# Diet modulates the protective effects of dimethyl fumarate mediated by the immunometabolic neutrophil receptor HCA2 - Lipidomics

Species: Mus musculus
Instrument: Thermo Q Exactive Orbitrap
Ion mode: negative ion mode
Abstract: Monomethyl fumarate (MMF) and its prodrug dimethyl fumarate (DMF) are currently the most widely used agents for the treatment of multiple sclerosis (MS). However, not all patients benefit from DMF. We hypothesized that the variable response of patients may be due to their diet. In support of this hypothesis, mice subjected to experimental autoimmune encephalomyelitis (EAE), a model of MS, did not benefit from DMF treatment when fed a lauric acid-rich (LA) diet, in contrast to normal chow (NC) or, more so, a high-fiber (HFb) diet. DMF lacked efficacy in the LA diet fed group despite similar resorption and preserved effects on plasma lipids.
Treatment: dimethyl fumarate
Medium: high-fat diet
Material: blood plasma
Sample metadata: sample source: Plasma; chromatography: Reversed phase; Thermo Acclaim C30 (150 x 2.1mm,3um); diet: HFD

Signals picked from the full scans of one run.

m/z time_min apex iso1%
1145.552 12.05 8.2e4 78
1276.536 12.05 7.8e4 -
1400.508 12.05 6.7e4 -
1186.514 12.05 6.4e4 71
1126.545 12.05 6.2e4 -
1213.541 12.05 6.2e4 -
984.536 12.05 5.8e4 -
1614.204 12.05 5.5e4 -
1212.525 12.05 5.1e4 -
956.527 12.05 5.1e4 -
1062.546 12.10 3.0e5 50
1072.573 12.10 2.4e5 66
1140.562 12.10 1.8e5 63
1130.531 12.10 1.8e5 67
1208.551 12.10 1.2e5 74
1266.505 12.10 8.7e4 -
674.515 12.10 7.8e4 -
1118.524 12.10 7.8e4 -
786.612 12.10 7.5e4 -
871.660 12.10 5.8e4 -
1306.505 12.10 4.4e4 -
1281.520 12.10 4.3e4 -
905.679 12.14 1.4e5 70
876.661 12.14 1.3e5 51
1238.518 12.14 6.7e4 -
1059.560 12.14 5.2e4 -
1021.578 12.14 3.7e4 -
860.546 12.17 7.5e5 52
928.534 12.17 3.6e5 58
889.585 12.17 3.2e5 49
996.521 12.17 2.7e5 67
1064.507 12.17 1.7e5 65
1170.530 12.17 1.0e5 55
1132.492 12.17 9.9e4 -
772.634 12.17 7.3e4 -
940.549 12.17 5.3e4 -
850.518 12.17 4.7e4 -
1011.547 12.17 4.4e4 -
700.532 12.22 7.6e5 44
768.558 12.22 7.0e5 42
912.539 12.22 6.0e5 48
817.619 12.22 4.5e5 -
980.527 12.22 4.2e5 55
1048.515 12.22 2.8e5 64
1116.502 12.22 2.0e5 -
768.520 12.22 1.5e5 51
520.912 12.22 9.5e4 -
588.900 12.22 8.3e4 -
1103.545 12.22 7.9e4 -
885.605 12.22 7.3e4 -
952.587 12.22 6.8e4 80
866.631 12.27 7.4e5 53
834.569 12.27 6.7e5 51
738.511 12.27 2.9e5 41
956.678 12.27 2.1e5 -
854.558 12.27 1.2e5 -
934.619 12.27 1.1e5 -
902.558 12.27 1.1e5 -
970.550 12.27 6.4e4 -
757.598 12.27 5.2e4 -
786.568 12.33 7.2e5 50
1116.560 12.33 2.1e5 -
1112.563 12.33 1.4e5 -
1180.552 12.33 8.3e4 -
1248.541 12.33 5.5e4 -
908.603 12.38 6.9e5 45
784.588 12.38 6.7e5 49
780.594 12.38 5.7e5 48
980.585 12.38 5.0e5 49
814.600 12.38 4.7e5 44
764.527 12.38 4.2e5 44
976.590 12.38 3.7e5 54
1044.577 12.38 2.5e5 56
726.547 12.38 2.4e5 -
1522.901 12.38 2.3e5 77
2276.491 12.38 1.3e5 -
1184.547 12.38 1.2e5 50
704.514 12.38 1.0e5 -
898.921 12.38 9.7e4 -
311.169 12.38 8.3e4 -
294.180 12.38 7.4e4 -
870.548 12.38 6.1e4 -
854.631 12.38 5.8e4 -
1818.214 12.38 5.6e4 -
1538.849 12.38 5.4e4 -
954.510 12.43 6.2e5 54
1549.381 12.43 5.0e5 57
982.694 12.43 4.1e5 68
1514.885 12.43 3.5e5 189
2318.506 12.43 3.5e5 138
1022.498 12.43 2.8e5 57
1048.573 12.43 2.8e5 59
870.670 12.43 2.7e5 -
1684.855 12.43 2.7e5 103
1588.169 12.43 2.6e5 79
824.665 12.43 2.2e5 -
1617.368 12.43 2.0e5 -
896.641 12.43 1.9e5 -
2280.494 12.43 1.8e5 114
2386.495 12.43 1.7e5 132
1562.895 12.43 1.6e5 70
1582.873 12.43 1.5e5 245
1656.149 12.43 1.4e5 115
835.527 12.43 1.4e5 -
1181.761 12.43 1.4e5 164
872.599 12.43 1.4e5 -
1724.140 12.43 1.3e5 98
808.507 12.43 1.3e5 -
1720.251 12.43 1.2e5 105
874.596 12.43 1.1e5 -
1551.160 12.43 1.1e5 -
1481.740 12.43 1.1e5 164
1683.244 12.43 1.1e5 -
932.914 12.43 1.1e5 -
2348.481 12.43 1.0e5 106
370.225 12.43 1.0e5 -
2455.484 12.43 9.8e4 -
926.653 12.43 9.8e4 -
1050.678 12.43 9.8e4 -
2278.501 12.43 9.7e4 -
1678.239 12.43 9.7e4 89
964.630 12.43 9.5e4 -
1915.186 12.43 9.4e4 -
1751.230 12.43 9.2e4 -
1788.235 12.43 9.1e4 97
370.476 12.43 9.0e4 -
339.200 12.43 8.7e4 -
1792.128 12.43 8.5e4 108
1158.472 12.43 8.4e4 -
1483.093 12.43 8.3e4 -
1481.144 12.43 7.8e4 -
1630.882 12.43 7.6e4 96
876.493 12.43 6.2e4 -
1318.236 12.43 5.8e4 -
1815.217 12.43 5.8e4 -
1252.535 12.43 5.8e4 -
1283.744 12.43 5.4e4 103
1861.122 12.43 5.3e4 -
609.343 12.43 4.6e4 -
1086.589 12.50 5.7e5 55
1464.898 12.50 4.6e5 79
1154.576 12.50 3.7e5 55
780.558 12.50 2.1e5 -
940.588 12.50 1.1e5 -
378.154 12.50 1.1e5 -
1752.845 12.50 1.0e5 81
1091.489 12.50 9.9e4 -
1032.618 12.50 9.1e4 -
1076.562 12.50 8.5e4 -
1113.569 12.50 8.3e4 -
1008.575 12.50 7.1e4 -
1590.877 12.50 6.5e4 -
1925.206 12.50 6.2e4 -
1181.556 12.50 4.3e4 -
1222.562 12.55 1.9e5 69
1290.551 12.55 1.3e5 57
1117.567 12.55 8.7e4 -
1358.541 12.55 7.2e4 -
725.560 12.59 2.6e5 -
702.547 12.59 2.5e5 39
1101.598 12.59 1.6e5 -
1169.590 12.59 9.5e4 -
892.647 12.64 8.3e5 60
897.635 12.64 6.5e5 56
769.625 12.64 5.4e5 71
965.623 12.64 3.2e5 55
1033.611 12.64 2.2e5 -
501.433 12.64 2.0e5 -
1468.888 12.64 1.6e5 -
960.635 12.64 1.5e5 -
1539.852 12.64 7.3e4 -
610.543 12.67 8.2e5 40
1523.366 12.67 6.1e5 -
564.537 12.67 5.8e5 30
878.605 12.67 5.2e5 46
1488.871 12.67 4.8e5 161
1658.841 12.67 3.8e5 91
1557.361 12.67 3.6e5 -
1557.860 12.67 3.3e5 -
1277.812 12.67 3.3e5 75
714.511 12.67 2.6e5 37
1591.354 12.67 2.6e5 -
906.625 12.67 2.5e5 53
1496.885 12.67 2.2e5 92
1536.880 12.67 2.1e5 62
1373.852 12.67 1.2e5 -
1565.862 12.67 1.1e5 -
363.721 12.67 1.1e5 -
2293.495 12.67 1.0e5 86
919.910 12.67 1.0e5 -
1916.178 12.67 9.4e4 -
1214.523 12.67 9.1e4 -
743.608 12.73 7.2e5 46
836.583 12.73 6.5e5 48
871.619 12.73 5.9e5 42
778.578 12.73 5.8e5 51
1010.556 12.73 5.0e5 62
293.176 12.73 3.8e5 -
1078.545 12.73 3.3e5 43
2216.459 12.73 2.8e5 137
1146.532 12.73 2.2e5 48
939.604 12.73 2.1e5 -
820.613 12.73 1.7e5 -
1007.598 12.73 1.3e5 -
1455.728 12.73 1.0e5 163
904.572 12.73 9.3e4 -
1438.881 12.78 4.8e5 74
864.613 12.78 4.6e5 54
2242.475 12.78 4.3e5 144
756.593 12.78 3.4e5 44
1730.174 12.78 2.6e5 104
740.527 12.78 2.2e5 -
1143.745 12.78 2.1e5 105
2310.465 12.78 1.8e5 146
760.587 12.78 1.1e5 -
2378.446 12.78 1.1e5 170
1594.198 12.83 7.5e5 91
1662.186 12.83 4.4e5 99
794.533 12.83 4.2e5 -
888.534 12.83 3.1e5 -
1798.157 12.83 1.9e5 106
1659.225 12.83 1.6e5 75
1676.140 12.83 1.4e5 -
1715.221 12.83 1.3e5 -
1728.229 12.83 8.4e4 -
1883.140 12.83 7.2e4 -
1824.175 12.88 8.1e5 105
894.622 12.88 6.9e5 58
1540.169 12.88 5.9e5 90
876.634 12.88 5.5e5 46
361.164 12.88 5.5e5 20
2408.814 12.88 5.3e5 70
914.613 12.88 3.7e5 69
890.569 12.88 3.0e5 63
2543.781 12.88 2.9e5 140
1608.154 12.88 2.8e5 -
1617.259 12.88 1.9e5 81
1591.243 12.88 1.9e5 97
1747.164 12.88 1.8e5 49
1486.900 12.88 1.8e5 115
1611.182 12.88 1.8e5 58
773.534 12.88 1.6e5 -
2679.758 12.88 1.6e5 116
917.587 12.88 1.4e5 51
1678.162 12.88 1.3e5 123
944.620 12.88 1.3e5 63
1685.240 12.88 1.3e5 -
1030.556 12.88 1.1e5 -
1648.239 12.88 1.1e5 -
840.574 12.88 1.0e5 -
1814.145 12.88 1.0e5 89
916.573 12.88 9.4e4 -
1773.176 12.88 8.5e4 123
946.585 12.88 6.9e4 -
822.581 12.95 6.9e5 53
1666.325 12.95 4.3e5 119
2475.798 12.95 3.9e5 138
1892.160 12.95 3.9e5 106
2498.851 12.95 3.7e5 140
849.596 12.95 3.6e5 59
869.678 12.95 3.5e5 60
2430.864 12.95 3.1e5 154
2703.808 12.95 2.6e5 70
1251.793 12.95 2.4e5 78
2566.842 12.95 2.2e5 169
870.622 12.95 2.2e5 -
2634.818 12.95 2.1e5 132
2611.767 12.95 1.9e5 152
900.688 12.95 1.7e5 -
899.688 12.95 1.5e5 -
1633.231 12.95 1.4e5 -
1770.212 12.95 1.4e5 112
2637.833 12.95 1.3e5 -
962.566 12.95 1.3e5 -
2770.796 12.95 1.2e5 120
1635.238 12.95 1.1e5 -
1701.218 12.95 1.0e5 160
857.614 12.95 9.7e4 -
1847.228 13.01 5.3e5 112
1915.217 13.01 3.1e5 106
1734.311 13.01 2.7e5 113
982.601 13.01 2.5e5 60
1960.145 13.01 2.4e5 100
958.557 13.01 2.4e5 53
845.636 13.01 2.3e5 -
937.663 13.01 1.6e5 64
1802.300 13.01 1.6e5 115
832.716 13.01 1.5e5 -
872.649 13.01 1.3e5 -
1705.194 13.01 1.1e5 -
1974.164 13.01 9.8e4 -
2747.748 13.01 8.7e4 132
1906.185 13.01 8.3e4 107
1837.194 13.01 8.1e4 139
1909.172 13.01 7.2e4 -
1841.165 13.01 6.7e4 -
1127.610 13.05 5.0e5 56
1983.204 13.05 2.1e5 110
1118.576 13.05 1.7e5 61
913.621 13.05 1.7e5 -
1053.559 13.05 1.6e5 44
985.574 13.05 1.5e5 54
2028.132 13.05 1.4e5 112
971.590 13.05 1.3e5 -
2051.188 13.05 1.3e5 94
981.606 13.05 1.2e5 -
1012.609 13.05 1.1e5 -
1073.637 13.05 1.0e5 -
1098.543 13.05 1.0e5 -
1005.652 13.05 1.0e5 -
2096.117 13.05 9.6e4 100
1080.599 13.05 9.4e4 -
2119.177 13.05 8.8e4 -
1216.575 13.05 6.4e4 -
1172.546 13.10 6.9e5 54
1240.532 13.10 4.1e5 57
1195.600 13.10 2.7e5 63
1308.520 13.10 2.5e5 54
1026.544 13.10 2.4e5 45
982.691 13.10 2.2e5 57
1050.588 13.10 2.1e5 67
764.526 13.10 1.6e5 -
1263.585 13.10 1.6e5 61
1376.507 13.10 1.5e5 51
1094.528 13.10 1.5e5 48
1162.515 13.10 1.3e5 62
976.629 13.10 1.3e5 63
1254.552 13.10 1.2e5 71
1331.573 13.10 1.0e5 56
1049.591 13.10 8.7e4 -
826.645 13.15 6.1e5 56
1211.803 13.15 2.3e5 63
856.609 13.15 1.5e5 -
1186.564 13.15 1.2e5 -
718.541 13.15 1.1e5 -
1444.495 13.15 9.0e4 -
1121.545 13.15 8.2e4 67
1008.625 13.15 5.9e4 -
966.571 13.15 5.3e4 -
1323.546 13.15 5.2e4 -
860.583 13.20 4.9e5 57
780.638 13.20 3.9e5 47
1548.879 13.20 2.1e5 84
1165.796 13.20 1.4e5 62
709.554 13.20 1.2e5 -
928.571 13.20 9.8e4 55
1617.254 13.20 9.4e4 -
1782.206 13.20 8.3e4 82
1646.232 13.20 8.3e4 -
1616.867 13.20 7.0e4 -
922.584 13.20 5.4e4 -
786.524 13.20 4.8e4 -
1391.533 13.20 4.0e4 -
866.631 13.25 8.5e5 58
796.550 13.25 7.0e5 49
994.601 13.25 6.0e5 56
950.614 13.25 4.9e5 51
798.605 13.25 4.6e5 47
864.537 13.25 3.2e5 53
932.525 13.25 2.5e5 51
1000.512 13.25 1.6e5 47
822.609 13.25 1.3e5 61
1068.500 13.25 1.2e5 -
1154.576 13.25 1.2e5 72
1686.250 13.25 8.6e4 -
1222.565 13.25 8.2e4 57
1821.217 13.25 8.1e4 80
1008.710 13.25 8.1e4 -
911.654 13.25 8.0e4 -
1753.228 13.25 7.9e4 112
1070.594 13.25 6.1e4 -
848.594 13.25 6.0e4 -
1890.210 13.25 5.7e4 -
829.583 13.25 5.6e4 -
1290.551 13.25 5.0e4 -
1212.585 13.25 4.9e4 -
1078.549 13.25 4.2e4 -
1740.231 13.25 3.8e4 -
754.623 13.29 8.4e5 55
965.623 13.29 8.3e5 55
844.551 13.29 5.8e5 59
1033.610 13.29 5.5e5 56
1101.598 13.29 3.5e5 55
912.538 13.29 3.2e5 56
1018.602 13.29 2.7e5 59
1169.586 13.29 2.6e5 62
980.526 13.29 2.3e5 70
790.601 13.29 2.2e5 -
1086.589 13.29 1.8e5 61
1048.513 13.29 1.6e5 51
1237.573 13.29 1.5e5 59
934.618 13.29 1.5e5 57
844.657 13.29 1.3e5 -
1305.561 13.29 1.1e5 60
1116.501 13.29 1.1e5 -
819.620 13.29 8.7e4 -
1002.606 13.29 8.2e4 68
887.604 13.29 7.7e4 63
1047.627 13.29 7.3e4 -
843.665 13.29 6.9e4 -
